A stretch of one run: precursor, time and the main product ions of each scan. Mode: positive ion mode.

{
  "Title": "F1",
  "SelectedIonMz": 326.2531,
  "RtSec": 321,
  "peak_list": [[120.044,38],[146.027,97],[159.068,226],[160.073,168],[168.080,24],[172.073,569],[173.078,170],[182.085,30],[183.070,80],[184.077,478],[185.085,157],[186.092,116],[187.091,30],[190.034,178],[191.037,24],[192.029,37],[196.077,26],[198.090,352],[199.094,77],[200.109,30],[210.099,34],[212.021,26],[212.104,39],[219.058,26],[222.001,36],[224.108,51],[240.138,39],[324.233,999]]
}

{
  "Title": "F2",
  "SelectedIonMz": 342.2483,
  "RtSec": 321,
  "peak_list": [[121.101,118],[158.060,301],[159.069,952],[160.082,195],[172.076,999],[174.054,148],[175.066,798],[177.047,189],[183.068,148],[184.077,668],[185.109,142],[186.091,130],[188.072,325],[197.085,520],[198.092,561],[201.075,183],[211.094,242],[212.104,160],[214.091,160],[225.120,124],[229.143,177],[244.131,284],[258.157,177],[260.163,148],[310.211,166],[321.710,124],[324.234,556],[340.229,615]]
}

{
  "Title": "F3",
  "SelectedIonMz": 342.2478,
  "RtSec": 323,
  "peak_list": [[130.057,36],[158.070,105],[159.067,398],[160.079,44],[162.053,65],[172.075,137],[173.075,42],[174.100,43],[175.060,43],[176.073,121],[185.081,36],[186.055,64],[196.092,37],[198.091,102],[199.101,34],[200.064,34],[202.083,43],[203.096,37],[211.210,37],[212.095,38],[214.116,42],[216.096,39],[221.034,37],[238.125,52],[313.238,36],[324.231,117],[340.226,75],[342.244,999]]
}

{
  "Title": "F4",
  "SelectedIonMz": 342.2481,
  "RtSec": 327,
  "peak_list": [[117.150,95],[146.031,113],[147.034,120],[158.060,222],[159.068,999],[160.075,99],[162.053,240],[172.077,491],[175.069,339],[176.065,261],[184.078,124],[186.088,431],[188.068,289],[189.076,109],[198.091,102],[199.100,124],[200.108,226],[201.120,131],[212.114,116],[214.127,109],[216.105,113],[229.114,145],[231.125,95],[244.133,106],[256.169,109],[260.143,127],[282.190,113],[324.234,268]]
}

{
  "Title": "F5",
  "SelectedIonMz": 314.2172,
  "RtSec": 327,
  "peak_list": [[86.098,45],[130.064,61],[146.064,208],[147.069,105],[159.068,159],[160.071,52],[172.075,73],[174.052,260],[175.063,630],[176.073,98],[182.052,48],[184.081,43],[186.056,313],[187.060,53],[188.071,360],[189.049,46],[198.082,48],[200.070,98],[202.914,73],[203.086,78],[211.149,57],[212.076,53],[214.084,61],[228.111,43],[261.151,43],[296.337,43],[312.212,55],[314.214,999]]
}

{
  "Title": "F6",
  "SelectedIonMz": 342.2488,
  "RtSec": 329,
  "peak_list": [[130.064,162],[144.035,167],[150.072,167],[159.068,999],[160.071,237],[161.041,196],[162.066,202],[169.081,196],[170.094,150],[171.110,173],[172.074,462],[173.087,329],[174.059,156],[175.063,583],[177.064,156],[184.107,133],[186.090,248],[188.070,710],[198.093,399],[199.082,150],[211.103,139],[212.104,144],[214.121,167],[216.096,167],[222.115,150],[244.133,237],[325.244,277],[340.236,248]]
}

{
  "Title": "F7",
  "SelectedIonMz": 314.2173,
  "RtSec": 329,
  "peak_list": [[86.098,79],[132.078,53],[146.058,68],[147.003,65],[147.069,180],[159.069,217],[161.052,175],[162.061,70],[172.078,53],[173.083,84],[174.052,98],[175.061,326],[176.072,152],[181.055,90],[185.080,76],[186.052,273],[188.071,633],[189.078,59],[199.055,70],[200.068,222],[202.090,172],[215.094,113],[216.096,62],[226.100,59],[227.102,65],[240.748,96],[312.207,191],[314.217,999]]
}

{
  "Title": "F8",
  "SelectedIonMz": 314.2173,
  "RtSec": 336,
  "peak_list": [[85.031,100],[118.076,76],[146.071,108],[147.067,124],[148.064,112],[156.089,92],[159.065,240],[160.080,104],[162.058,128],[172.062,76],[174.069,188],[175.065,999],[186.059,348],[188.072,336],[199.074,96],[202.098,84],[214.086,92],[255.130,104],[296.183,112],[298.238,96],[312.204,200]]
}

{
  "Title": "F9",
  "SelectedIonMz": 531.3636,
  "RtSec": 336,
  "peak_list": [[81.070,149],[97.060,47],[97.102,119],[108.088,47],[133.098,61],[135.117,256],[137.129,58],[138.138,61],[153.128,999],[154.128,121],[161.133,166],[163.151,398],[164.149,103],[171.139,241],[172.142,88],[180.148,54],[181.161,400],[182.159,58],[185.078,59],[197.154,45],[199.168,349],[212.130,45],[217.175,52],[245.180,56],[284.189,43],[310.200,52],[510.321,56],[527.307,52]]
}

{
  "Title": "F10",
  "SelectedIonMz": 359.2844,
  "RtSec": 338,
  "peak_list": [[70.073,91],[83.085,216],[91.058,75],[93.070,77],[97.066,180],[101.063,53],[107.086,271],[108.088,61],[109.098,105],[111.081,77],[135.122,481],[153.127,999],[154.133,177],[159.065,80],[171.138,97],[214.086,75],[356.261,55]]
}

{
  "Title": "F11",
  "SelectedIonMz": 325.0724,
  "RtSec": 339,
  "peak_list": [[82.066,82],[120.043,88],[130.042,72],[146.029,380],[148.033,88],[159.068,330],[164.031,58],[171.160,58],[172.048,747],[173.052,141],[179.046,61],[180.049,88],[184.077,96],[185.074,106],[186.094,88],[190.034,999],[191.033,183],[192.023,85],[198.094,66],[207.030,93],[217.072,64],[221.100,144],[227.072,64],[235.047,77],[245.102,90],[247.100,61],[255.130,112],[294.157,72]]
}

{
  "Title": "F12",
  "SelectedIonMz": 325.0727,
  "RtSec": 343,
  "peak_list": [[100.019,79],[116.056,85],[120.044,161],[137.024,91],[145.047,94],[146.028,513],[159.063,79],[163.028,155],[172.043,873],[174.049,105],[175.085,88],[178.036,85],[180.048,103],[181.056,76],[184.072,264],[185.079,164],[186.077,82],[190.031,999],[191.040,226],[195.031,88],[198.094,79],[205.053,76],[206.022,211],[208.049,76],[209.089,103],[211.066,105],[222.001,79],[273.146,149]]
}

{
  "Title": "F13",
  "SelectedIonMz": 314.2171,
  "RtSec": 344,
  "peak_list": [[132.995,179],[133.054,179],[145.055,269],[146.060,641],[147.070,255],[158.078,241],[159.121,234],[172.087,262],[174.058,221],[175.062,999],[176.070,599],[184.070,186],[186.068,131],[188.072,324],[189.085,158],[192.067,145],[200.068,517],[209.089,165],[213.062,214],[216.180,158],[244.143,310],[282.148,234],[312.201,165]]
}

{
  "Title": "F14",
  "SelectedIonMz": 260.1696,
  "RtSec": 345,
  "peak_list": [[130.071,31],[133.039,44],[146.062,166],[147.065,147],[148.079,34],[159.068,50],[161.081,47],[172.070,40],[173.083,28],[174.057,35],[175.063,728],[176.066,128],[186.057,128],[188.073,171],[189.074,65],[198.094,40],[202.070,33],[258.147,115],[260.168,999]]
}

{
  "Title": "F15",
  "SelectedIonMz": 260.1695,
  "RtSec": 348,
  "peak_list": [[106.050,93],[146.060,234],[147.067,642],[148.079,91],[159.069,82],[160.057,88],[162.053,76],[172.087,76],[175.063,999],[176.074,140],[186.073,105],[188.073,193],[189.078,76],[190.085,85],[201.102,55],[202.088,79],[252.955,70],[258.150,301]]
}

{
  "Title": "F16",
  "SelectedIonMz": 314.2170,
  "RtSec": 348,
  "peak_list": [[130.071,300],[134.063,343],[146.062,585],[147.070,557],[158.070,471],[159.073,742],[160.071,428],[161.826,285],[162.053,514],[174.054,500],[175.065,942],[177.054,328],[185.083,385],[186.060,999],[188.075,642],[189.076,785],[197.073,385],[198.089,314],[210.113,300],[216.103,285],[227.092,428],[228.111,343],[230.109,571],[245.100,471],[271.102,300],[296.205,400]]
}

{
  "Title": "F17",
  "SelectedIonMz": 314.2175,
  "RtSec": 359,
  "peak_list": [[129.063,178],[133.032,229],[146.062,450],[159.073,114],[160.063,171],[174.052,378],[175.067,842],[176.078,271],[184.078,150],[186.055,714],[188.070,999],[189.076,200],[202.088,214],[212.104,150],[216.105,157],[230.113,278],[231.125,150],[270.158,150],[312.201,350]]
}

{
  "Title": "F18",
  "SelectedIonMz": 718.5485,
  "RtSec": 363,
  "peak_list": [[67.065,58],[85.101,53],[111.111,65],[123.116,86],[135.119,106],[141.158,55],[167.969,67],[177.174,67],[216.059,62],[219.218,82],[237.221,62],[238.254,55],[239.248,53],[247.240,144],[265.259,65],[266.258,62],[282.285,115],[308.301,77],[313.271,146],[338.149,70],[339.302,122],[378.381,60],[575.501,425],[576.516,149],[577.519,999],[578.531,358],[579.524,233],[624.504,113]]
}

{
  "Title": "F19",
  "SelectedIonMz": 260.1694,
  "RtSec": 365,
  "peak_list": [[116.049,42],[132.093,36],[147.073,130],[160.064,44],[162.053,30],[170.061,53],[173.092,58],[174.066,41],[175.062,716],[176.071,148],[186.052,35],[187.057,41],[188.072,216],[189.085,70],[200.079,24],[201.102,51],[258.146,147],[260.168,999]]
}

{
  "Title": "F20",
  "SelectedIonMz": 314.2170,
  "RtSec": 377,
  "peak_list": [[144.135,232],[146.062,446],[147.065,259],[158.053,268],[159.065,999],[159.121,268],[160.075,223],[169.131,223],[173.083,285],[174.052,357],[175.067,750],[176.063,259],[183.068,312],[186.053,446],[188.070,919],[189.071,482],[198.085,402],[200.073,214],[201.070,196],[202.097,214],[212.085,223],[214.095,178],[242.115,250],[244.123,223],[263.039,223],[297.302,232],[312.209,268]]
}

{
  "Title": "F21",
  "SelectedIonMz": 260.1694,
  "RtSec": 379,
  "peak_list": [[119.076,39],[133.054,24],[146.060,32],[147.068,125],[158.062,26],[159.072,39],[172.070,41],[173.083,33],[175.064,339],[176.071,29],[186.059,115],[187.061,26],[188.073,101],[189.077,76],[190.094,21],[202.089,24],[202.170,19],[216.115,25],[258.147,76],[260.166,999]]
}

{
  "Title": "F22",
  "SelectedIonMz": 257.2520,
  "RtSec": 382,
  "peak_list": [[145.124,189],[146.059,270],[157.086,119],[171.060,170],[175.066,635],[176.056,170],[184.079,170],[185.083,151],[186.057,999],[187.066,119],[189.076,151],[202.089,163],[203.087,132]]
}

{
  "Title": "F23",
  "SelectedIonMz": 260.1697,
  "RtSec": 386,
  "peak_list": [[146.059,116],[147.067,227],[148.075,83],[159.070,208],[162.057,98],[174.054,144],[174.983,64],[175.065,999],[176.062,77],[186.056,460],[187.058,110],[188.071,527],[189.075,150],[190.086,46],[258.155,113]]
}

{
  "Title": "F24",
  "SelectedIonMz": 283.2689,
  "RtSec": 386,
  "peak_list": [[83.085,105],[107.083,81],[146.062,96],[148.048,60],[149.128,114],[159.065,60],[161.048,63],[172.078,66],[174.059,87],[175.062,444],[176.081,87],[183.068,60],[185.083,159],[186.055,999],[188.069,159],[200.082,66],[202.088,165],[240.135,72]]
}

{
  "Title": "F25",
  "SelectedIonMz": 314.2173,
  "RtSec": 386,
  "peak_list": [[144.081,134],[145.047,275],[146.062,429],[147.062,302],[162.058,181],[163.053,194],[173.075,375],[174.065,308],[175.058,999],[184.078,255],[186.055,161],[188.072,496],[189.082,214],[198.094,127],[201.084,375],[212.113,168],[221.128,302],[226.113,221],[229.239,214],[296.209,134],[312.197,228]]
}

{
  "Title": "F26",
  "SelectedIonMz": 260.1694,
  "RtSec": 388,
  "peak_list": [[133.047,31],[146.054,52],[147.069,185],[148.087,35],[158.086,51],[159.070,35],[172.078,27],[174.057,31],[175.063,938],[176.068,119],[186.056,291],[188.076,204],[200.064,78],[201.084,44],[214.123,50],[230.128,30],[258.155,27],[260.166,999]]
}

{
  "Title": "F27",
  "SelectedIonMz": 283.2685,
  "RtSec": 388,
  "peak_list": [[109.104,88],[123.116,109],[146.060,270],[149.136,79],[158.062,118],[174.072,82],[175.062,276],[176.081,82],[181.158,76],[186.054,999],[188.078,153],[198.094,100],[199.060,56],[200.080,88],[202.093,68],[216.096,59],[271.154,68]]
}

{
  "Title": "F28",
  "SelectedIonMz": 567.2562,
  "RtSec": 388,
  "peak_list": [[180.182,62],[186.064,73],[191.194,62],[208.205,54],[229.973,60],[241.214,71],[247.236,57],[270.183,73],[279.200,65],[282.282,57],[284.304,65],[286.184,125],[294.062,999],[295.071,157],[296.238,95],[307.008,60],[441.976,92],[453.222,65],[524.251,79],[529.489,62],[564.442,71]]
}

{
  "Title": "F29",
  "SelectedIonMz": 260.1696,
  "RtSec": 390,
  "peak_list": [[120.079,29],[143.081,25],[146.062,97],[147.065,146],[148.064,20],[149.082,27],[158.058,27],[159.070,40],[160.063,53],[174.054,34],[175.062,569],[176.070,132],[186.057,97],[187.092,23],[188.073,80],[188.918,24],[189.083,46],[198.103,25],[200.073,24],[216.049,22],[228.102,25],[258.150,89],[260.166,999]]
}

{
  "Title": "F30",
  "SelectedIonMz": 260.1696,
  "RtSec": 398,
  "peak_list": [[115.055,48],[129.062,52],[130.071,48],[131.069,40],[146.060,261],[147.071,207],[159.066,121],[161.048,71],[162.061,96],[175.063,999],[176.068,192],[177.080,50],[181.158,75],[186.059,188],[187.059,79],[188.073,188],[189.055,88],[190.076,63],[192.058,42],[198.920,40],[200.108,73],[201.066,54],[258.148,121]]
}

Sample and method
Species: Pseudomonas aeruginosa
Mass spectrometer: microTOF LC
Genotype: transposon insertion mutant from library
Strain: PA14
Extract: ethyl acetate/methanol
Project: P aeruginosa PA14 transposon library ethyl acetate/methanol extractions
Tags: proteomics
Accession: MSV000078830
